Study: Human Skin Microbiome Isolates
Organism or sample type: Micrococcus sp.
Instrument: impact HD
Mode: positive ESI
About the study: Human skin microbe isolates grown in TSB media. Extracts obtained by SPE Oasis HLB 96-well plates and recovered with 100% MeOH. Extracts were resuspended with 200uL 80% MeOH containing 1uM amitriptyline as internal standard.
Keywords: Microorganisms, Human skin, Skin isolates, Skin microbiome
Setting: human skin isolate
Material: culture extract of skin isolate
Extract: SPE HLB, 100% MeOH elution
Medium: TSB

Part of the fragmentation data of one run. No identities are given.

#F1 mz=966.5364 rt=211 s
263.1251 16
360.1833 100
361.1864 22
381.2061 6
409.2021 17
410.2051 4
480.2783 5
508.2738 21
509.2770 6
607.3445 9

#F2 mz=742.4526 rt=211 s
155.0582 47
183.1288 79
211.1262 100
231.1541 35
324.2181 48
399.1959 30
441.3019 97
512.2839 34
625.3707 37
742.4517 43

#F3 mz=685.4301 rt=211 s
86.0642 28
183.1288 87
185.1446 40
211.1260 100
217.1162 35
231.1539 58
245.1132 54
324.2178 40
441.3020 55
685.4293 25

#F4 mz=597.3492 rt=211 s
86.0644 41
116.0423 74
226.1015 49
227.0860 62
298.1639 54
342.1713 56
397.2372 85
455.2614 43
496.3095 100
583.3221 38

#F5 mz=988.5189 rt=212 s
263.1248 6
360.1830 32
361.1864 11
409.2005 4
508.2735 5
509.2771 3
841.4475 3
960.4548 5
961.4587 3
988.5172 100

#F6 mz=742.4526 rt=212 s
155.0582 51
183.1288 81
211.1263 100
231.1542 33
324.2181 42
399.1964 27
441.3019 83
512.2838 29
625.3701 31
742.4517 35

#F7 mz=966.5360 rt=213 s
263.1251 16
360.1831 100
361.1863 21
381.2054 5
409.2020 16
459.2552 3
480.2780 5
508.2738 21
509.2764 5
607.3436 8

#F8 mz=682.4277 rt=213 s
86.0642 50
183.1287 63
185.1444 80
211.1261 78
229.1382 89
231.1539 100
441.3021 64
510.8001 71
511.3011 48
567.3434 45

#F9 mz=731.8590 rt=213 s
70.0301 8
166.0638 10
217.1158 14
226.1382 22
263.1249 100
264.1277 18
340.1237 9
360.1837 6
714.3840 13
715.3877 6

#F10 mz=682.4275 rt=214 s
86.0642 67
183.1290 58
185.1445 83
211.1268 79
229.1385 67
231.1537 100
360.1831 53
441.3018 71
510.7999 73
511.3011 52

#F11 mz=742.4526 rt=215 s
155.0582 56
169.1116 75
183.1293 84
189.0671 98
211.1266 100
229.1379 74
231.1538 33
324.2186 40
437.1970 36
441.3010 72

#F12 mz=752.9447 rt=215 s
195.0935 3
211.1261 3
263.1251 35
264.1283 6
360.1832 100
361.1863 25
362.1891 4
459.2556 3
638.3522 5
751.4373 6

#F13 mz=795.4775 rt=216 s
86.0642 32
183.1293 33
211.1263 36
231.1540 73
280.1530 47
326.1605 35
393.2426 37
439.2508 30
441.3020 47
795.4767 100

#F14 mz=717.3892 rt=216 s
169.1119 23
245.0981 100
310.1288 18
381.2063 29
409.2025 57
455.2610 18
508.2736 55
583.3231 56
584.3263 21
607.3457 15

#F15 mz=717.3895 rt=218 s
120.0536 19
169.1117 25
189.0672 74
245.0985 100
342.1712 20
381.2054 25
409.2010 54
508.2726 49
583.3230 40
584.3159 23

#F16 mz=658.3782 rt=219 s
70.0301 14
120.0531 12
245.0984 100
246.1015 14
342.1721 24
427.2642 10
455.2609 22
472.2884 10
583.3230 38
584.3251 14

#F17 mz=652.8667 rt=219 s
116.0425 40
169.1119 57
310.1289 39
342.1718 48
381.2062 58
409.2021 100
455.2603 48
508.2738 74
583.3232 72
584.3259 26

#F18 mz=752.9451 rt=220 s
195.0934 3
211.1265 3
263.1251 38
264.1285 7
360.1832 100
361.1867 25
362.1892 4
459.2563 3
638.3513 4
751.4371 6

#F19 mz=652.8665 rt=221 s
116.0428 50
169.1118 62
245.1017 30
310.1284 35
342.1719 54
381.2057 53
409.2012 100
455.2612 49
508.2731 68
583.3228 71

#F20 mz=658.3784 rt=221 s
70.0303 15
120.0532 15
211.1265 12
245.0985 100
246.1015 12
342.1722 24
360.1841 14
455.2603 22
583.3231 35
584.3247 15

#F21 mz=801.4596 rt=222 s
169.1118 76
183.1289 37
211.1263 32
338.1252 53
342.2293 70
409.2024 62
437.1976 100
438.2003 25
550.2846 35
607.3079 17

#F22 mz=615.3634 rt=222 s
70.0301 45
116.0430 100
120.0538 59
183.1284 42
211.1256 42
227.0857 41
245.1140 43
342.1724 94
455.2605 72
583.3225 86

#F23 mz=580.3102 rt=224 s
70.0302 45
86.0644 72
118.0588 36
169.1116 100
195.0566 27
197.1096 29
231.1533 46
338.1266 28
424.2055 32
500.2839 32

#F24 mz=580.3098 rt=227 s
70.0304 50
86.0640 84
118.0588 30
169.1118 100
195.0562 23
197.1100 28
213.0697 22
231.1541 39
338.1243 23
424.2081 27

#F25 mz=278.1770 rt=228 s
91.0227 44
105.0404 53
117.0422 63
155.0620 36
179.0640 36
191.0656 100
204.0740 36
205.0823 56
218.0911 63
233.1161 71

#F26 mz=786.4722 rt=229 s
86.0641 49
183.1287 62
211.1260 67
231.1536 100
324.2180 32
393.2435 41
421.2374 41
441.3026 61
478.2613 43
566.3165 36

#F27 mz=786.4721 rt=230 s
86.0640 68
183.1299 48
189.0672 41
211.1250 59
231.1537 100
324.2168 39
393.2415 42
441.3022 62
478.2623 47
566.3130 46

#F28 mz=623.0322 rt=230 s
331.9437 13
393.9636 24
413.9698 13
415.9660 14
455.9829 21
475.9902 22
477.9849 39
540.0035 100
558.0154 31
623.0316 92

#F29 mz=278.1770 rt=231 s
91.0228 51
105.0404 57
117.0420 69
155.0619 35
178.0570 34
191.0658 100
204.0746 33
205.0821 54
218.0916 68
233.1159 68

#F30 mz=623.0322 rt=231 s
331.9435 13
393.9638 21
413.9710 13
415.9662 12
455.9824 19
475.9891 20
477.9853 37
540.0039 100
558.0158 32
623.0319 82

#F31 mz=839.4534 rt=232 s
169.1119 26
227.0868 31
381.2072 34
409.2021 88
480.2769 30
489.2343 28
508.2734 100
509.2766 35
583.3238 55
607.3448 45

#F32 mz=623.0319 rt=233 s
331.9439 13
393.9641 26
413.9701 16
415.9666 15
455.9824 20
475.9901 24
477.9854 37
540.0040 100
558.0147 32
623.0316 89

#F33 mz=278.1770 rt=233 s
91.0225 43
105.0408 58
117.0421 51
155.0618 37
179.0636 45
191.0658 100
192.0717 38
205.0823 37
218.0915 67
233.1151 67

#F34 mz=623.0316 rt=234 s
331.9438 12
393.9633 25
413.9695 16
415.9657 15
455.9827 20
475.9893 24
477.9852 39
540.0039 100
558.0150 31
623.0316 90

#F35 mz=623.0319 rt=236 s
331.9432 13
393.9627 24
413.9709 15
415.9668 13
455.9830 20
475.9897 24
477.9856 38
540.0035 100
558.0146 33
623.0314 82

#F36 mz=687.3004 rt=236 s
129.0761 7
189.0676 12
301.0407 6
303.0573 50
407.2133 34
408.2140 10
409.2288 13
669.2908 15
670.2950 5
687.2994 100

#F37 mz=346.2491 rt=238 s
74.0262 31
97.0703 8
102.0250 61
106.0202 28
107.0553 7
109.0731 10
120.0381 100
121.0746 9
135.0909 12
310.2248 17

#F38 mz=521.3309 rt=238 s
136.0501 18
157.0367 8
182.0602 23
184.1860 100
185.1890 20
188.0502 8
233.0753 19
262.0574 11
275.0889 28
521.3268 8

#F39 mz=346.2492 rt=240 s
74.0254 24
95.0540 7
102.0252 58
106.0208 12
109.0722 6
120.0381 100
121.0408 6
121.0735 10
135.0910 7
310.2255 8

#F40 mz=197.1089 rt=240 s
70.0299 49
98.0304 36
98.9448 14
124.0860 44
126.0066 16
137.0451 10
141.1146 15
153.0430 17
154.0502 100
169.1102 12

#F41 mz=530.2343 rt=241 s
499.2162 7
508.2209 12
512.2235 9
512.7217 11
515.2282 6
516.2349 7
521.2289 28
521.7287 24
522.2284 9
530.2342 100

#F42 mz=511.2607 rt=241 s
136.0501 93
171.0538 12
184.1856 100
185.1897 13
189.0674 13
209.1714 18
217.0639 12
233.0763 14
250.1041 14
278.1001 12

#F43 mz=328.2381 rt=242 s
79.0203 8
102.0257 16
106.0197 12
109.0716 8
120.0415 10
152.0468 9
167.0404 27
185.0508 100
195.0350 9
213.0464 12

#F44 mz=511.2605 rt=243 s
87.0230 12
136.0502 92
184.1858 100
185.1887 15
189.0673 12
209.1719 17
217.0651 13
233.0763 14
250.1044 14
278.1006 13

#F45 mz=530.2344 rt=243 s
499.2158 9
508.2220 14
508.7231 8
512.2246 7
512.7195 9
515.2292 7
521.2297 27
521.7283 24
522.2275 10
530.2347 100

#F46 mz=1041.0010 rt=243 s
530.2354 84
530.7377 41
531.2352 13
986.4962 15
1003.5163 24
1004.5039 40
1005.5074 22
1021.5259 100
1022.5290 54
1023.5304 18

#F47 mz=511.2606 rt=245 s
136.0498 100
137.0534 15
171.0554 16
184.1862 78
185.1892 14
189.0665 22
209.1709 14
250.1028 15
278.1009 13
495.2798 16

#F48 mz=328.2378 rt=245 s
88.0071 17
106.0205 100
109.0722 14
121.0740 15
135.0915 13
185.0529 12
208.0803 13
238.0939 20
268.1080 16
298.1177 20

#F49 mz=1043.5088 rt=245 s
155.0555 3
189.0687 3
530.2334 25
530.7339 10
531.2403 3
1004.5121 3
1005.5085 4
1022.5239 6
1023.5247 3
1043.5073 100

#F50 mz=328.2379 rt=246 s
106.0202 100
202.0795 29
208.0802 64
215.0887 27
238.0935 73
239.1011 22
245.1008 32
268.1064 98
269.1118 23
298.1192 38

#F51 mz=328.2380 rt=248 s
95.0548 57
106.0198 37
109.0725 34
123.0896 35
175.1273 27
183.1539 70
208.0816 26
238.0946 100
268.1058 66
298.1186 73

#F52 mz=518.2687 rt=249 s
87.0232 11
136.0501 91
171.0547 10
189.0664 14
198.2026 100
199.2057 14
217.0640 11
233.0758 11
250.1039 13
278.1004 14

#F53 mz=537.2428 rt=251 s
506.2246 6
506.7225 7
515.2297 11
519.2312 9
519.7284 8
522.2374 7
528.2372 26
528.7367 22
529.2358 10
537.2419 100

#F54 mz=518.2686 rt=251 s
87.0228 13
102.0248 14
136.0504 99
137.0532 14
189.0670 14
198.2027 100
199.2054 19
233.0766 16
250.1033 14
278.0994 13

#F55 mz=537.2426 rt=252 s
506.2230 11
515.2278 16
515.7299 12
519.2311 9
519.7302 8
522.2357 10
528.2360 29
528.7361 28
529.2387 10
537.2422 100

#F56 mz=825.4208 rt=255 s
182.0969 11
223.1303 4
234.0955 4
251.1279 15
425.2238 100
426.2274 23
432.2481 14
449.2755 4
563.3461 9
564.3484 4

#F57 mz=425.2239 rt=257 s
70.0310 5
95.0569 4
98.9446 5
130.9745 17
148.9882 16
167.0001 5
217.1042 7
259.0824 15
407.2116 5
425.2242 100

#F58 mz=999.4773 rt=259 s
349.2068 2
367.2181 2
407.2123 100
408.2163 25
409.2184 3
511.2266 28
512.2296 8
513.2382 2
527.1907 1
544.2502 2

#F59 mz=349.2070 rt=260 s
129.0434 85
141.0453 54
143.0608 59
155.0617 100
167.0632 100
169.0789 80
181.0798 94
195.0971 50
209.1142 52
349.2068 44

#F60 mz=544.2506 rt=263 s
513.2312 8
522.2379 13
522.7390 7
526.2398 11
526.7384 8
530.2499 7
535.2433 25
535.7457 25
536.2445 14
544.2500 100
